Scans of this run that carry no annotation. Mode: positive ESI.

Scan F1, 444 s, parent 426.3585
```
> 426.355 : 14
> 308.267 : 23
> 307.263 : 100
> 109.100 : 5
> 107.087 : 5
> 95.085 : 5
```

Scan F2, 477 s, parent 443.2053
```
> 443.205 : 100
> 363.247 : 6
> 142.940 : 33
```

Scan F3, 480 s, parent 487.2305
```
> 487.231 : 100
> 437.183 : 7
> 419.177 : 12
> 407.276 : 8
> 401.165 : 6
> 383.153 : 5
> 367.284 : 6
> 365.141 : 4
> 363.244 : 5
> 142.939 : 7
```

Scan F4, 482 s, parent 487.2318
```
> 487.231 : 100
> 437.187 : 7
> 419.175 : 15
> 407.273 : 3
> 401.170 : 6
> 383.154 : 7
> 367.280 : 8
> 365.145 : 5
> 142.938 : 14
```

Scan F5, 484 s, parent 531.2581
```
> 531.259 : 100
> 451.297 : 7
> 412.308 : 5
> 411.305 : 9
```

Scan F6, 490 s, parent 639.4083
```
> 639.408 : 100
> 553.300 : 4
```

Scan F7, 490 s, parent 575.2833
```
> 575.282 : 100
> 495.325 : 4
> 456.342 : 5
> 455.332 : 13
```

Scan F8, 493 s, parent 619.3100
```
> 619.310 : 100
> 539.347 : 2
> 500.365 : 2
> 499.359 : 9
```

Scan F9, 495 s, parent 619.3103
```
> 619.310 : 100
> 539.347 : 1
> 501.359 : 1
> 500.359 : 4
> 499.360 : 10
> 133.087 : 2
```

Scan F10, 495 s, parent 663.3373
```
> 663.336 : 100
> 661.443 : 1
> 543.384 : 4
```

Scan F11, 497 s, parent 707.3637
```
> 707.362 : 100
> 607.426 : 3
> 606.423 : 2
> 605.423 : 1
> 587.407 : 3
```

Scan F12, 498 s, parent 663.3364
```
> 663.336 : 100
> 563.407 : 2
> 544.385 : 2
> 543.388 : 8
> 133.085 : 2
```

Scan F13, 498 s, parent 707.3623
```
> 707.362 : 100
> 607.426 : 2
> 606.425 : 2
> 605.420 : 1
> 588.420 : 1
> 587.412 : 3
```

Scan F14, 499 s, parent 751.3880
```
> 751.387 : 100
> 651.451 : 5
> 650.448 : 3
> 649.454 : 3
```

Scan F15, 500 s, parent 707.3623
```
> 707.361 : 100
> 607.434 : 3
> 587.411 : 2
```

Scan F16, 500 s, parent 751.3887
```
> 751.387 : 100
> 652.473 : 2
> 651.454 : 3
> 650.449 : 5
```

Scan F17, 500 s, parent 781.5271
```
> 781.528 : 100
> 430.384 : 4
```

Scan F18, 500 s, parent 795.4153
```
> 795.414 : 100
> 695.481 : 5
> 694.479 : 9
```

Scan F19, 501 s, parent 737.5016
```
> 737.500 : 100
```

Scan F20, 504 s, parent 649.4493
```
> 649.450 : 100
```

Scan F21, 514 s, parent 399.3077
```
> 399.307 : 100
> 312.300 : 4
> 311.297 : 11
```

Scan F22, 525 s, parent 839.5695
```
> 839.570 : 100
```

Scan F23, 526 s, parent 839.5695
```
> 839.570 : 100
> 425.208 : 3
```

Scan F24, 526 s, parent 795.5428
```
> 795.544 : 100
```

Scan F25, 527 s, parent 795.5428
```
> 795.543 : 100
```

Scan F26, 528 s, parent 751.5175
```
> 751.516 : 100
```

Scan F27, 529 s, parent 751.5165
```
> 751.516 : 100
```

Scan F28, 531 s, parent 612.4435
```
> 612.442 : 100
> 597.460 : 3
> 531.391 : 4
> 415.259 : 4
> 183.213 : 4
> 177.112 : 7
> 133.085 : 7
```

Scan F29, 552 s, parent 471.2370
```
> 471.236 : 100
> 391.278 : 3
> 142.939 : 19
```

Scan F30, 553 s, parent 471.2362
```
> 471.235 : 100
> 391.278 : 10
> 195.123 : 5
> 142.940 : 17
```

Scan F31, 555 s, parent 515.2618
```
> 515.262 : 100
> 513.353 : 2
> 435.308 : 2
> 411.308 : 2
> 395.311 : 8
> 391.277 : 1
> 142.938 : 7
```

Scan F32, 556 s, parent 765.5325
```
> 765.531 : 100
```

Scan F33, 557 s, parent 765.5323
```
> 765.529 : 100
> 333.151 : 4
```

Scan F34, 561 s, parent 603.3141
```
> 603.314 : 100
> 523.354 : 4
> 484.366 : 4
> 483.365 : 10
```

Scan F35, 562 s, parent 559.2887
```
> 559.287 : 100
> 479.332 : 5
> 439.337 : 9
> 177.119 : 4
> 142.938 : 4
```

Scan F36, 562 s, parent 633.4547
```
> 633.455 : 100
```

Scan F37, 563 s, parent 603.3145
```
> 603.315 : 100
> 523.348 : 3
> 484.371 : 3
> 483.364 : 9
> 313.178 : 9
```

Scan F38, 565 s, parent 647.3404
```
> 647.341 : 100
> 567.381 : 2
> 528.391 : 2
> 527.388 : 4
```

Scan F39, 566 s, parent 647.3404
```
> 647.341 : 100
> 527.389 : 6
```

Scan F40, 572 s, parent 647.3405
```
> 647.339 : 100
> 645.387 : 2
> 527.391 : 5
```

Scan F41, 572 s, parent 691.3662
```
> 691.365 : 100
> 571.417 : 2
```

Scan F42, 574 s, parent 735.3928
```
> 735.392 : 100
> 634.450 : 4
> 379.281 : 5
> 369.296 : 6
```

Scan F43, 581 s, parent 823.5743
```
> 823.572 : 100
```

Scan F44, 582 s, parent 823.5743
```
> 823.573 : 100
```

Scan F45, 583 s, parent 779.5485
```
> 779.548 : 100
> 451.304 : 3
> 184.076 : 5
```

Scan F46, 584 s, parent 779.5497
```
> 779.550 : 100
> 694.946 : 3
> 184.074 : 4
> 133.085 : 2
```

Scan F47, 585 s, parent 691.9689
```
> 419.221 : 46
> 377.214 : 48
> 333.187 : 51
> 177.113 : 100
> 166.090 : 87
> 144.078 : 79
> 133.086 : 60
```

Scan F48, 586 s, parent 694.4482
```
> 694.446 : 44
> 692.500 : 73
> 691.495 : 100
> 283.268 : 5
> 177.107 : 5
> 166.092 : 5
> 144.076 : 5
```

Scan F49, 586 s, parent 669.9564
```
> 377.209 : 36
> 283.264 : 38
> 221.139 : 48
> 210.115 : 34
> 188.103 : 28
> 177.111 : 100
> 166.089 : 43
> 144.078 : 35
> 133.087 : 62
```

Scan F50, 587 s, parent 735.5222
```
> 735.521 : 100
> 650.422 : 1
> 184.073 : 2
> 133.087 : 1
```

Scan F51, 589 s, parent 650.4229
```
> 650.420 : 38
> 648.472 : 51
> 647.471 : 100
```

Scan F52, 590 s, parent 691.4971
```
> 691.497 : 100
> 606.400 : 2
```

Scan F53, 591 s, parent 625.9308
```
> 377.212 : 17
> 333.191 : 18
> 284.262 : 40
> 283.264 : 100
> 188.106 : 20
> 177.113 : 37
> 166.090 : 16
> 144.077 : 46
> 133.085 : 65
```

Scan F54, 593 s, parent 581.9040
```
> 422.243 : 16
> 377.211 : 20
> 333.187 : 16
> 283.265 : 100
> 221.139 : 20
> 177.112 : 84
> 166.089 : 32
> 144.077 : 64
> 133.086 : 78
```

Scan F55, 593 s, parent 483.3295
```
> 483.328 : 100
> 481.358 : 14
```

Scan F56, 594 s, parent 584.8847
```
> 584.882 : 100
> 333.187 : 5
> 283.263 : 14
> 177.111 : 11
> 166.090 : 9
> 144.077 : 4
> 133.087 : 7
```

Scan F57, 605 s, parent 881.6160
```
> 881.618 : 100
> 305.981 : 4
```

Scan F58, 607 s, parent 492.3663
```
> 492.365 : 100
> 475.361 : 5
> 210.110 : 5
```

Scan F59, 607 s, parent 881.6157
```
> 881.615 : 100
> 305.986 : 3
```

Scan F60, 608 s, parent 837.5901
```
> 837.590 : 100
```

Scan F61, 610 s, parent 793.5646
```
> 793.563 : 100
> 411.213 : 3
```

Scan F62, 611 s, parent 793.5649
```
> 793.565 : 100
> 184.074 : 4
```

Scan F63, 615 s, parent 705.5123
```
> 705.511 : 100
> 309.284 : 2
> 184.075 : 4
```

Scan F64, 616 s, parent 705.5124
```
> 705.511 : 100
> 309.284 : 2
> 184.072 : 6
```

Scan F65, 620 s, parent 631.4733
```
> 631.474 : 100
> 311.163 : 12
> 267.110 : 7
> 249.090 : 5
> 161.098 : 7
> 159.048 : 6
> 135.045 : 6
```

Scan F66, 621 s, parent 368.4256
```
> 368.425 : 100
> 199.153 : 6
> 173.131 : 5
> 159.118 : 16
> 147.116 : 8
> 145.102 : 10
> 143.085 : 5
> 133.102 : 10
> 117.067 : 5
> 109.103 : 6
```

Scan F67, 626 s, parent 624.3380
```
> 624.337 : 100
> 468.226 : 17
> 467.220 : 40
> 355.227 : 11
> 329.173 : 12
> 317.149 : 27
> 291.099 : 36
> 199.035 : 11
> 161.097 : 32
> 135.044 : 31
```

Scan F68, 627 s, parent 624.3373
```
> 624.337 : 100
> 468.223 : 20
> 467.218 : 44
> 355.225 : 18
> 329.170 : 31
> 317.150 : 32
> 291.099 : 24
> 199.037 : 21
> 161.096 : 43
> 135.045 : 24
```

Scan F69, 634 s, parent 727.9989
```
> 377.213 : 100
> 232.133 : 46
> 188.105 : 49
> 177.113 : 96
> 166.092 : 69
> 144.079 : 46
> 133.086 : 87
```

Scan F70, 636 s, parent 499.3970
```
> 499.397 : 100
> 165.054 : 4
> 151.101 : 5
> 142.939 : 4
```

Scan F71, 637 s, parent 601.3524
```
> 321.148 : 17
> 296.101 : 19
> 295.097 : 94
> 257.114 : 18
> 256.109 : 76
> 216.110 : 21
> 215.107 : 100
> 189.056 : 42
> 161.097 : 25
> 135.045 : 40
```

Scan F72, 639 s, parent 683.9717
```
> 421.236 : 40
> 333.190 : 42
> 312.294 : 34
> 311.292 : 44
> 221.139 : 36
> 188.105 : 43
> 177.112 : 81
> 166.091 : 79
> 144.077 : 100
> 133.087 : 85
```

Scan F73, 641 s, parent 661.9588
```
> 659.470 : 100
> 501.339 : 9
> 377.217 : 13
> 221.136 : 9
> 177.113 : 18
> 166.090 : 15
> 144.079 : 30
> 133.087 : 13
```

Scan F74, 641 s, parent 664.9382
```
> 664.938 : 100
> 661.478 : 6
> 486.400 : 5
> 333.194 : 5
> 166.091 : 5
> 144.076 : 5
> 133.086 : 9
```

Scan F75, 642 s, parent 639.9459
```
> 485.341 : 26
> 377.216 : 43
> 311.297 : 25
> 221.141 : 25
> 210.113 : 21
> 188.102 : 33
> 177.111 : 81
> 166.092 : 52
> 144.077 : 78
> 133.087 : 100
```

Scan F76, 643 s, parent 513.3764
```
> 513.377 : 100
> 511.399 : 4
> 403.201 : 3
```

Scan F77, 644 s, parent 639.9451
```
> 465.271 : 30
> 333.187 : 44
> 221.137 : 39
> 210.118 : 35
> 188.104 : 34
> 177.113 : 77
> 166.089 : 51
> 146.093 : 32
> 144.076 : 46
> 133.086 : 100
```

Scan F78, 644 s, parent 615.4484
```
> 615.444 : 100
> 377.220 : 5
> 177.113 : 10
> 144.078 : 7
> 133.085 : 15
```

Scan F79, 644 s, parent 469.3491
```
> 469.350 : 100
> 206.140 : 11
> 188.129 : 50
```

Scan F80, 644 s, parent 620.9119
```
> 620.910 : 100
> 421.241 : 5
> 377.213 : 7
> 188.105 : 4
> 177.111 : 7
> 166.090 : 6
> 144.078 : 7
```

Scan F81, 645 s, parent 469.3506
```
> 469.351 : 100
> 206.138 : 14
> 188.129 : 87
> 170.118 : 11
> 124.076 : 5
```

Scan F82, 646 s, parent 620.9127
```
> 620.912 : 100
> 485.379 : 8
> 377.207 : 7
> 166.092 : 7
> 133.087 : 11
```

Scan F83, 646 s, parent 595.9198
```
> 569.314 : 56
> 377.212 : 41
> 333.189 : 45
> 221.141 : 49
> 188.106 : 72
> 177.113 : 100
> 166.090 : 72
> 144.076 : 86
> 133.085 : 87
```

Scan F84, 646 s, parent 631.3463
```
> 631.346 : 100
> 511.397 : 7
```

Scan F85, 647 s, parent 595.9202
```
> 377.212 : 35
> 221.139 : 39
> 210.115 : 27
> 188.104 : 25
> 177.112 : 81
> 166.093 : 56
> 155.100 : 27
> 144.076 : 64
> 133.088 : 100
> 124.081 : 26
```

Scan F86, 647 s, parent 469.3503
```
> 469.351 : 100
> 325.312 : 5
> 206.139 : 10
> 188.129 : 47
```

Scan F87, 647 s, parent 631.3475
```
> 631.347 : 100
> 511.396 : 4
```

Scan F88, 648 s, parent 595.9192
```
> 377.214 : 43
> 333.189 : 39
> 221.143 : 37
> 188.102 : 47
> 177.114 : 75
> 166.091 : 42
> 133.085 : 100
```

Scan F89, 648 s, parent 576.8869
```
> 576.887 : 100
> 421.249 : 6
> 333.183 : 6
> 177.112 : 10
> 166.090 : 6
> 144.078 : 6
> 133.088 : 6
```

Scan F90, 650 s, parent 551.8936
```
> 525.290 : 39
> 465.263 : 37
> 377.211 : 63
> 333.187 : 38
> 289.167 : 35
> 221.141 : 38
> 177.112 : 79
> 166.094 : 54
> 144.077 : 51
> 133.087 : 100
```

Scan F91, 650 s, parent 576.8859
```
> 576.886 : 100
> 377.216 : 6
> 177.113 : 7
> 166.094 : 8
> 144.077 : 7
```

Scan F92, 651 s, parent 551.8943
```
> 525.295 : 35
> 465.264 : 33
> 419.217 : 33
> 377.218 : 33
> 333.190 : 56
> 221.138 : 34
> 177.114 : 100
> 166.091 : 61
> 144.077 : 87
> 133.086 : 99
```

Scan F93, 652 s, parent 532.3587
```
> 532.358 : 100
> 525.282 : 6
> 482.273 : 5
> 377.216 : 5
> 333.188 : 5
> 188.105 : 7
> 177.112 : 6
> 166.091 : 5
> 144.076 : 10
> 133.087 : 11
```

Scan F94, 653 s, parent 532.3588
```
> 532.358 : 100
> 525.293 : 8
> 481.262 : 3
> 395.224 : 3
> 377.214 : 5
> 221.137 : 4
> 177.112 : 6
> 166.091 : 4
> 144.078 : 5
> 133.089 : 4
```

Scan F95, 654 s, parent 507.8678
```
> 481.260 : 70
> 421.241 : 42
> 221.136 : 52
> 177.113 : 100
> 166.086 : 57
> 144.077 : 43
> 133.086 : 63
```

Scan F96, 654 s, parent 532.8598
```
> 532.859 : 100
> 177.114 : 7
> 166.092 : 6
> 142.940 : 13
```

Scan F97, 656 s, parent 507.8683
```
> 481.263 : 81
> 377.218 : 40
> 177.114 : 100
> 144.076 : 61
> 133.087 : 93
```

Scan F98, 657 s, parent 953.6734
```
> 953.674 : 100
```

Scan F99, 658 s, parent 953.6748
```
> 953.677 : 100
```

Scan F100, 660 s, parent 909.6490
```
> 909.648 : 100
```

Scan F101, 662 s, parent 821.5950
```
> 821.595 : 100
> 133.086 : 3
```

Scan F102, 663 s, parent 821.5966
```
> 821.596 : 100
```

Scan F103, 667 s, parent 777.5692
```
> 777.570 : 100
> 184.074 : 1
```

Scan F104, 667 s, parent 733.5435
```
> 733.542 : 100
> 731.531 : 5
```

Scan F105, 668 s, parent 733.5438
```
> 733.542 : 100
> 731.526 : 2
> 595.474 : 1
> 184.073 : 1
```

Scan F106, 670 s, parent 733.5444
```
> 733.543 : 100
> 731.488 : 5
```

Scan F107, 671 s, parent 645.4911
```
> 645.664 : 1
> 645.492 : 100
```

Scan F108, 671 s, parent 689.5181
```
> 689.516 : 100
> 687.501 : 10
```

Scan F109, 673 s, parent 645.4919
```
> 645.493 : 100
> 643.479 : 5
```

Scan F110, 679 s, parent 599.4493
```
> 599.449 : 100
> 597.439 : 5
```

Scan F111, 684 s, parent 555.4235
```
> 555.422 : 100
> 553.633 : 3
> 552.631 : 5
> 281.269 : 3
> 280.267 : 2
> 251.258 : 4
> 250.253 : 9
```

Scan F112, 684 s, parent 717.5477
```
> 717.548 : 100
> 534.487 : 6
> 533.380 : 5
> 262.253 : 11
```

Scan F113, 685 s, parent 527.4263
```
> 527.427 : 100
> 525.410 : 34
> 237.225 : 4
> 219.213 : 5
```

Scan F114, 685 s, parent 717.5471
```
> 717.547 : 100
> 262.254 : 13
> 227.129 : 5
```

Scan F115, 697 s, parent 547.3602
```
> 547.362 : 12
> 429.341 : 11
> 428.341 : 39
> 427.340 : 100
```

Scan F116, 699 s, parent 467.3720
```
> 467.533 : 4
> 467.371 : 100
> 466.539 : 11
```

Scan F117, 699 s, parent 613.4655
```
> 613.465 : 100
> 611.451 : 4
```

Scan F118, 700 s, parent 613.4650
```
> 613.466 : 100
> 171.137 : 4
```

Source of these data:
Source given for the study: Homo sapiens
MS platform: maXis
Sample: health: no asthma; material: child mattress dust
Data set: Mattress Dust
Repository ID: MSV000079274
